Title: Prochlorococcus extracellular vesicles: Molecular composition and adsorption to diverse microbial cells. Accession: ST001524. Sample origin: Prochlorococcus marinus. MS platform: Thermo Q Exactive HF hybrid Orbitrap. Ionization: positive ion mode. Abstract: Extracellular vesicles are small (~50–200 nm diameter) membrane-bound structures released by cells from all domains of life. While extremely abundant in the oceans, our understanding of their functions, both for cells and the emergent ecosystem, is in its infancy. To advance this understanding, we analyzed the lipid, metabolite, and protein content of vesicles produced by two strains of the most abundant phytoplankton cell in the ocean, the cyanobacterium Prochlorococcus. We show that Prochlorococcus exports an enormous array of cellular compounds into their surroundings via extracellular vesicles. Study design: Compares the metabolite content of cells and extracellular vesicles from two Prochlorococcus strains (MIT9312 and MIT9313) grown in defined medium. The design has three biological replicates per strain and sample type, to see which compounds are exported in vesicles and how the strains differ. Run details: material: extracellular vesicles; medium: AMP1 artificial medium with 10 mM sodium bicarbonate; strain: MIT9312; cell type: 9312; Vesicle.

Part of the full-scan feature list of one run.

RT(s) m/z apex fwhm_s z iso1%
103 313.273 8.8e5 7 1 23
103 822.503 7.4e5 5 1 54
104 778.477 2.8e6 5 1 41
104 840.514 8.4e5 6 1 50
104 239.139 7.4e5 12 - -
107 466.175 4.0e6 6 1 19
107 449.149 1.4e6 6 1 22
110 416.228 1.2e6 6 1 22
112 413.266 9.7e5 6 1 26
112 447.347 9.5e5 6 1 26
113 391.284 9.0e6 6 1 25
113 149.023 1.7e6 6 1 9
113 531.390 1.1e6 6 1 32
113 190.050 1.1e6 6 1 9
114 568.427 1.0e6 7 1 55
114 585.430 8.5e5 6 1 47
114 429.240 7.5e5 5 - -
115 718.546 4.7e7 7 1 42
115 723.502 8.2e6 9 1 40
115 521.457 3.6e6 7 1 35
115 721.486 3.4e6 9 1 40
115 762.572 1.5e6 8 1 49
115 746.577 1.5e6 8 1 39
115 760.556 1.1e6 7 1 49
115 744.562 8.2e5 8 1 37
115 430.243 7.0e5 6 1 20
116 716.531 2.1e7 7 1 45
116 732.525 1.2e7 7 1 41
116 690.515 4.9e6 7 1 39
116 311.258 4.5e6 7 1 20
116 309.242 2.6e6 7 1 18
116 714.515 2.0e6 7 1 30
116 519.441 1.9e6 7 1 34
116 182.140 1.5e6 12 - -
116 553.446 1.2e6 7 1 36
116 354.336 1.1e6 6 1 24
116 539.467 8.0e5 6 1 39
117 285.242 1.6e7 7 1 17
117 737.482 7.6e6 8 1 41
117 535.436 4.3e6 6 1 34
117 255.159 2.3e6 6 1 17
117 692.530 2.0e6 7 1 43
117 730.510 1.9e6 7 1 42
117 735.466 1.4e6 8 1 40
117 272.185 1.3e6 6 1 15
117 750.536 1.3e6 7 1 52
117 776.551 1.2e6 7 1 39
117 704.494 1.1e6 6 1 38
117 393.287 1.0e6 6 1 19
117 688.499 9.2e5 7 1 39
117 695.471 9.1e5 8 1 41
117 283.227 9.0e5 7 1 14
117 537.452 8.0e5 7 1 43
117 746.506 7.6e5 6 1 54
117 699.504 7.1e5 6 1 44
117 697.487 6.8e5 8 1 42
118 739.496 2.6e6 7 1 40
118 748.520 1.9e6 6 1 44
118 753.475 8.4e5 6 1 45
118 709.451 6.9e5 7 1 36
121 404.207 2.6e6 6 1 22
121 387.180 2.5e6 6 1 26
121 527.287 1.1e6 6 1 33
121 118.065 6.7e5 29 - -
122 316.212 6.7e6 7 1 17
122 243.183 4.5e6 6 2 27
129 288.290 1.2e6 7 1 18
131 318.191 1.2e6 8 1 15
134 171.149 9.6e5 8 1 9
136 563.265 3.2e6 14 1 37
139 128.954 5.5e6 26 1 1
139 144.927 1.2e6 31 - -
140 221.170 1.3e6 8 2 23
141 218.175 8.4e5 8 1 13
142 432.280 1.9e6 6 1 20
143 388.254 2.6e6 6 1 18
144 286.165 7.0e5 8 1 14
145 302.196 1.8e7 10 1 16
146 344.228 4.7e6 7 1 15
146 327.201 8.3e5 7 1 14
147 349.183 1.1e6 6 1 16
147 365.157 7.2e5 6 1 14
148 192.159 2.8e7 7 1 10
148 242.284 1.6e6 54 1 17
149 300.201 5.4e6 6 1 13
149 283.175 3.0e6 6 1 12
150 305.157 2.0e6 7 1 13
150 174.149 1.8e6 10 1 10
151 140.107 7.1e5 7 - -
153 239.149 1.2e7 5 1 11
153 256.175 4.5e6 5 1 11
153 261.131 4.4e6 7 1 11
153 144.982 2.2e6 22 1 5
154 277.105 9.6e5 7 1 11
156 321.132 2.9e6 5 1 11
156 114.092 2.2e6 9 1 6
157 217.105 1.2e7 5 1 8
157 181.026 1.0e7 5 1 6
157 222.052 7.5e6 5 1 8
157 198.053 5.4e6 5 1 5
